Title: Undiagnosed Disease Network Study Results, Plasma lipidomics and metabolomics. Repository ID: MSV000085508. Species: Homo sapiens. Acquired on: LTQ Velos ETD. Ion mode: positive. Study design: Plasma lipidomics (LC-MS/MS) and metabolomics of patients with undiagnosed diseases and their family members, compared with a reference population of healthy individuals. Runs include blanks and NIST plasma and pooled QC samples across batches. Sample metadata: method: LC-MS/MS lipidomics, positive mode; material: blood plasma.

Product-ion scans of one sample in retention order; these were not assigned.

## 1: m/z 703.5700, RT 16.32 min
strong (>30%): 184.0700
medium (5-30%): 185.0902 186.0459 684.6467 685.6525

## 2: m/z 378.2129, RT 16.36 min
strong (>30%): 360.1761 361.2759 369.1767 369.7849
medium (5-30%): 97.0909 99.0317 112.9613 115.0436 157.1133 248.2060

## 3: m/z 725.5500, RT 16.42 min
strong (>30%): 541.4788 542.4819 665.4715 666.4752
medium (5-30%): 146.9821 540.4766 664.4678 725.5498
weak (<5%): 519.4973

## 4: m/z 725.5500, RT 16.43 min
strong (>30%): 665.5830 666.4512
medium (5-30%): 664.8271
weak (<5%): 541.5274

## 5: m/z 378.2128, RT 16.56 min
strong (>30%): 99.0858 115.0707 157.1118 360.2396 361.2157
medium (5-30%): 97.0149 111.0835 123.0810 248.2109 369.4568

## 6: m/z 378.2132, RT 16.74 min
strong (>30%): 99.0655 115.1546 157.1592 248.1239 343.2519 360.2903 361.1959
medium (5-30%): 113.0378 123.1510 141.1672

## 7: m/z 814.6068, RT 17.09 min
strong (>30%): 146.9819 184.0735 631.4705
medium (5-30%): 513.2340 609.4894 629.5541 755.4595
weak (<5%): 91.0537 95.0855 341.3105

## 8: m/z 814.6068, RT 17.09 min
strong (>30%): 755.6336 756.6634
medium (5-30%): 629.6247
weak (<5%): 628.6050 631.5510 754.8870

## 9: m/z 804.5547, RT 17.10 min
strong (>30%): 184.0301 744.5089
medium (5-30%): 745.5948
weak (<5%): 620.5630 743.5214 787.5558

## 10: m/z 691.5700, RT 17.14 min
strong (>30%): 184.0736
medium (5-30%): 185.0771 186.0777

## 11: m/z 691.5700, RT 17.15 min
strong (>30%): 184.1091
medium (5-30%): 185.0831 186.0813 673.7094
weak (<5%): 593.7008 672.7698

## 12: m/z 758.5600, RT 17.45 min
strong (>30%): 184.0469
medium (5-30%): 185.0366 186.0391
weak (<5%): 699.5973

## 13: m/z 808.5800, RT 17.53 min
strong (>30%): 184.0804
medium (5-30%): 185.0081 748.5732
weak (<5%): 747.5604 749.5457

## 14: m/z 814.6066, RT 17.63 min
strong (>30%): 629.6407 756.6861
medium (5-30%): 502.4203 544.4595 627.7385 628.6802 673.7078 755.8047
weak (<5%): 674.6661 754.6165

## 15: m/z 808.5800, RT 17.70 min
strong (>30%): 184.0612 748.5850
medium (5-30%): 185.0371 624.5598 747.6172 749.5528
weak (<5%): 186.0357

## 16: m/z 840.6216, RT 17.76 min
strong (>30%): 184.0737 657.4891
medium (5-30%): 146.9817 502.3359
weak (<5%): 165.1071 301.2189 527.2357 541.4763 580.2687 672.5493

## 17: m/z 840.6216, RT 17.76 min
strong (>30%): 655.6963 781.6175
medium (5-30%): 502.4128 657.7119 780.5333 782.7950 804.7932 808.9073 822.8446 823.8787

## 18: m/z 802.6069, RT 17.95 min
strong (>30%): 146.9820 184.0737 444.2194 618.5236 619.4647 619.5287
medium (5-30%): 445.2237 652.4388 682.4498 683.4554

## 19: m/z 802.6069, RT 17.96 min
strong (>30%): 742.5971 743.5373 744.5806
medium (5-30%): 184.0742 619.5151 784.6139 785.6334
weak (<5%): 503.3499 759.5305 767.6293

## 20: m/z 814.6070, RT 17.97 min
strong (>30%): 629.6223
medium (5-30%): 628.8006 673.5666 756.6310
weak (<5%): 184.1344 627.6323 754.5994 755.5906 796.8539

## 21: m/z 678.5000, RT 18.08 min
strong (>30%): 184.0737 537.4793
medium (5-30%): 311.2936 535.4749 536.4764
weak (<5%): 95.0854 121.1019 133.0857 209.1909 678.4950

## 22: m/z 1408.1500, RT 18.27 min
strong (>30%): 703.6839 704.6094 886.7653 887.7140
medium (5-30%): 705.5884 888.6558
weak (<5%): 685.6654 686.6266 717.6563 718.6530

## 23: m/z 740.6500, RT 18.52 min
strong (>30%): 184.0357
medium (5-30%): 185.0749 186.0499 710.8582 722.7405 740.6417
weak (<5%): 599.5540 681.5236 721.8829

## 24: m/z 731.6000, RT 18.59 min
strong (>30%): 184.0735
medium (5-30%): 185.0773 186.0779
weak (<5%): 124.9999

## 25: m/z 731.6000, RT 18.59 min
strong (>30%): 184.0849
medium (5-30%): 185.1661 186.1288 713.6910
weak (<5%): 682.3111

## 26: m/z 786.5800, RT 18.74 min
strong (>30%): 184.0737 185.0773 186.0780
medium (5-30%): 187.0814 645.4868
weak (<5%): 125.0001

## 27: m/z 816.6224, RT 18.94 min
strong (>30%): 631.7004 675.6252 758.6740
medium (5-30%): 184.1532 502.2988
weak (<5%): 503.3054 552.3994 757.3936

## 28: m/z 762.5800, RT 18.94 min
strong (>30%): 184.0736 185.0771 186.0779
medium (5-30%): 187.0813
weak (<5%): 124.9998

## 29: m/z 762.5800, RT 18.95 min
strong (>30%): 184.0694 185.0766 186.0598
medium (5-30%): 187.0976

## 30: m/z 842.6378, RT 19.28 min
strong (>30%): 146.9820 184.0737 659.5021
medium (5-30%): 637.5193 783.4951
weak (<5%): 391.7318 414.3802 425.2155 513.2439 773.9427

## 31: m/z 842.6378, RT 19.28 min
strong (>30%): 783.5413
medium (5-30%): 659.5570 784.6270
weak (<5%): 657.7029 842.6299

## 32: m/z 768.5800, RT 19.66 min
strong (>30%): 184.0576
medium (5-30%): 185.0262 527.3582
weak (<5%): 186.0306 526.3342 709.5547

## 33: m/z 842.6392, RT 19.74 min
strong (>30%): 783.6362 784.7010
medium (5-30%): 184.0870 657.6229 701.5180 767.8259 782.6831 824.7378
weak (<5%): 659.7630 806.7180

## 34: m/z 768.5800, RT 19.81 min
strong (>30%): 184.0189
medium (5-30%): 185.0384 527.3120 709.5250
weak (<5%): 186.0379 526.3439 528.3140 587.6802 708.5898

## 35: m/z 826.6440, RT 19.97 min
strong (>30%): 767.6093 768.7220
medium (5-30%): 184.0869 462.4900 641.7306 643.6168 766.6362 794.7766 796.9830 809.7236

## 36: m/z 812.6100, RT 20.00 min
strong (>30%): 184.0782
medium (5-30%): 185.0352 752.5718 753.5783

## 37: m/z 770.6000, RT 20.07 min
strong (>30%): 184.0710
medium (5-30%): 185.0431
weak (<5%): 186.0462

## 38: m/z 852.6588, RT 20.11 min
strong (>30%): 735.7385 793.7890 794.8530
medium (5-30%): 478.3855 669.7229 792.6740 816.8061 817.8069 834.7975 835.7898

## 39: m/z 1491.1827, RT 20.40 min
strong (>30%): 731.6138 760.6002 943.6531
medium (5-30%): 774.6072
weak (<5%): 745.6301

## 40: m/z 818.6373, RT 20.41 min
strong (>30%): 184.0385 760.6633
medium (5-30%): 677.6250 689.9918 759.5936
weak (<5%): 504.5721 578.4065 676.4139 690.7708 800.8119

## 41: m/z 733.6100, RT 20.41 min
strong (>30%): 184.0392
medium (5-30%): 185.0565 186.1159 715.6216 733.6164

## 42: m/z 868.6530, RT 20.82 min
strong (>30%): 502.3140 808.6100 809.6755 810.6855
medium (5-30%): 506.3366 584.4131 683.6471
weak (<5%): 464.3276 504.3750 603.6390

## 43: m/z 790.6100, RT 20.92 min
strong (>30%): 184.0737 185.0772 186.0779
medium (5-30%): 187.0814
weak (<5%): 125.0000

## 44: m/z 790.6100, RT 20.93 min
strong (>30%): 184.0412 185.0439 186.0476
medium (5-30%): 187.0812

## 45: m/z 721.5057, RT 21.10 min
strong (>30%): 184.0869
medium (5-30%): 185.0681 596.7598 597.6602 703.6152
weak (<5%): 186.1485 575.6197 661.5933 663.6053 704.6862

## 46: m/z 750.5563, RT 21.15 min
strong (>30%): 184.0503 625.5350 626.5490
medium (5-30%): 185.0328 364.2636 390.2437 392.2984 663.4445 706.5117 732.5350

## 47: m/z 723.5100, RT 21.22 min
strong (>30%): 599.5790 625.5762 664.5319 705.5752
medium (5-30%): 184.0380 598.5865 663.5173 704.9183 706.5278 714.8349

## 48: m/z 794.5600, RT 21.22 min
strong (>30%): 184.0735
medium (5-30%): 264.2687 653.5508
weak (<5%): 610.5557 611.5577 734.5451 735.5508

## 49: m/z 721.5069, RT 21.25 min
strong (>30%): 184.0737
medium (5-30%): 185.0773 186.0781
weak (<5%): 125.0001

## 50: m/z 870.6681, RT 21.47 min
strong (>30%): 184.0735
medium (5-30%): 104.1061 308.0049 528.3525
weak (<5%): 252.3131 479.4089 506.3714 521.5626 595.9811 687.5972

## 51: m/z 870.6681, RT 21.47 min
strong (>30%): 812.7360
medium (5-30%): 490.4598 811.6861
weak (<5%): 184.1825 685.7894 785.8839 810.6892 841.0149 852.7621 853.7990

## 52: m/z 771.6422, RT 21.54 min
strong (>30%): 184.0544
medium (5-30%): 711.6456 712.6299 753.7286
weak (<5%): 185.0366 710.6675

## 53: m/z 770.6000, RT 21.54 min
strong (>30%): 184.0734 710.6050 711.5310
medium (5-30%): 709.8352
weak (<5%): 504.3896 629.5687

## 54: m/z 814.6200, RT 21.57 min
strong (>30%): 184.0456
medium (5-30%): 185.0536 771.4852
weak (<5%): 367.1852

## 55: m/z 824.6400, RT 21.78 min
strong (>30%): 184.0616 765.6317
medium (5-30%): 185.0277 186.0860 506.4405 641.6593 681.8875 764.6486 781.6355
weak (<5%): 794.8445

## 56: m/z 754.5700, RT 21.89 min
strong (>30%): 392.3563 393.3527 394.3309 736.6540
medium (5-30%): 361.3279 362.3205 363.3104 735.6714

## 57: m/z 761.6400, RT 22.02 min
strong (>30%): 184.0951
medium (5-30%): 185.0455 186.0891 743.7823
weak (<5%): 742.9169

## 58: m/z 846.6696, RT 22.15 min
strong (>30%): 184.0736
medium (5-30%): 146.9823 279.9941 422.9336 463.8362 485.0868 675.3577 787.5588 789.0183 811.0532

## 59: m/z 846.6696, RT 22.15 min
strong (>30%): 787.5662 788.6426
medium (5-30%): 661.6771 816.4111 837.5675
weak (<5%): 184.0734 663.6465 704.3294 829.5624

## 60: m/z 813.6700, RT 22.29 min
strong (>30%): 184.0720
medium (5-30%): 185.0334 186.0259 794.6994 795.7779
